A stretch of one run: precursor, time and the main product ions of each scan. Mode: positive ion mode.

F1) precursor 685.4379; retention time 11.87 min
1. 685.4374 -> 100

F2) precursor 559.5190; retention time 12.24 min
1. 123.0423 -> 4
2. 137.0587 -> 3
3. 179.1051 -> 3
4. 181.0836 -> 10
5. 183.0638 -> 3
6. 195.1024 -> 3
7. 197.0797 -> 3
8. 209.0772 -> 3
9. 223.0983 -> 3
10. 235.1301 -> 3
11. 237.1107 -> 4
12. 253.1095 -> 3
13. 255.1201 -> 3
14. 295.1537 -> 4
15. 323.1501 -> 3
16. 557.2920 -> 3
17. 557.4406 -> 3
18. 559.5186 -> 100

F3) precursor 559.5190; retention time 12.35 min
1. 123.0433 -> 6
2. 163.0719 -> 3
3. 165.0930 -> 2
4. 179.0658 -> 4
5. 181.0839 -> 6
6. 193.0841 -> 2
7. 209.0809 -> 7
8. 211.0994 -> 2
9. 221.1138 -> 3
10. 223.0970 -> 3
11. 255.1223 -> 5
12. 261.0707 -> 2
13. 267.1171 -> 6
14. 279.1580 -> 4
15. 311.1453 -> 3
16. 557.2656 -> 4
17. 557.3646 -> 3
18. 559.5203 -> 100

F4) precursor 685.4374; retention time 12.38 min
1. 123.0429 -> 15
2. 137.0584 -> 6
3. 139.0739 -> 6
4. 158.9633 -> 6
5. 177.0871 -> 7
6. 179.0680 -> 8
7. 181.0884 -> 6
8. 195.0991 -> 6
9. 197.0792 -> 5
10. 209.0779 -> 10
11. 253.1092 -> 5
12. 277.1068 -> 5
13. 323.1494 -> 7
14. 382.1938 -> 6
15. 683.3152 -> 8
16. 683.4301 -> 6
17. 683.6382 -> 6
18. 685.4385 -> 100

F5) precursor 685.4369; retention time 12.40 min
1. 123.0409 -> 10
2. 158.9659 -> 6
3. 163.0710 -> 4
4. 179.1071 -> 5
5. 181.0845 -> 7
6. 197.0786 -> 11
7. 209.0788 -> 5
8. 211.0958 -> 8
9. 237.1085 -> 7
10. 239.1234 -> 5
11. 253.1441 -> 5
12. 255.1194 -> 8
13. 279.1573 -> 4
14. 325.1668 -> 4
15. 329.1530 -> 5
16. 683.3165 -> 6
17. 683.3826 -> 5
18. 685.4392 -> 100

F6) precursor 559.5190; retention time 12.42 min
1. 123.0424 -> 14
2. 165.0568 -> 6
3. 175.0352 -> 4
4. 181.0840 -> 7
5. 195.0990 -> 5
6. 197.0783 -> 7
7. 209.0768 -> 7
8. 211.0927 -> 5
9. 223.0933 -> 6
10. 237.1115 -> 3
11. 255.1227 -> 7
12. 295.1516 -> 4
13. 307.1125 -> 3
14. 557.2991 -> 9
15. 557.3538 -> 3
16. 557.4592 -> 4
17. 557.4960 -> 6
18. 559.5197 -> 100

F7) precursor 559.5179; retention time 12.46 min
1. 90.9762 -> 4
2. 123.0414 -> 7
3. 137.0595 -> 5
4. 165.0883 -> 5
5. 177.0892 -> 4
6. 181.0851 -> 9
7. 193.0845 -> 4
8. 195.0981 -> 7
9. 209.0801 -> 12
10. 211.0926 -> 4
11. 221.1146 -> 5
12. 235.1332 -> 5
13. 255.1195 -> 5
14. 311.1474 -> 7
15. 333.1634 -> 4
16. 557.4067 -> 5
17. 557.4893 -> 5
18. 559.5196 -> 100

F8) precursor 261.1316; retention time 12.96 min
1. 90.9788 -> 3
2. 107.9660 -> 2
3. 146.0750 -> 3
4. 161.0971 -> 4
5. 164.0701 -> 2
6. 171.0022 -> 3
7. 192.8717 -> 3
8. 194.8685 -> 3
9. 210.8854 -> 3
10. 259.1192 -> 4
11. 261.1311 -> 100

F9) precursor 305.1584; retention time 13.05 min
1. 80.9489 -> 5
2. 303.1419 -> 13
3. 305.1585 -> 100

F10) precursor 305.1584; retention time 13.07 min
1. 80.9484 -> 6
2. 91.0561 -> 10
3. 107.9694 -> 8
4. 167.9928 -> 5
5. 212.2428 -> 13
6. 213.2528 -> 5
7. 303.1426 -> 24
8. 305.1567 -> 100

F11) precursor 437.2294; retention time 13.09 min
1. 123.0426 -> 9
2. 147.0791 -> 5
3. 179.0681 -> 5
4. 181.0830 -> 8
5. 189.0557 -> 6
6. 191.0703 -> 5
7. 193.0886 -> 7
8. 251.0920 -> 10
9. 295.1084 -> 6
10. 349.1609 -> 6
11. 379.2051 -> 5
12. 435.2157 -> 24
13. 435.2759 -> 5
14. 435.3033 -> 6
15. 437.2359 -> 100

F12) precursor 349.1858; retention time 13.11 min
1. 90.9741 -> 5
2. 231.0600 -> 6
3. 293.1338 -> 7
4. 347.1685 -> 21
5. 349.1842 -> 100

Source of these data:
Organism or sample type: Homo sapiens
Instrument: maXis
Preparation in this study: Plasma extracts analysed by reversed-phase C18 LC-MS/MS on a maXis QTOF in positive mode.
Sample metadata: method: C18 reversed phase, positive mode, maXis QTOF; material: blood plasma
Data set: ONR - Human-Plasma - QTOF
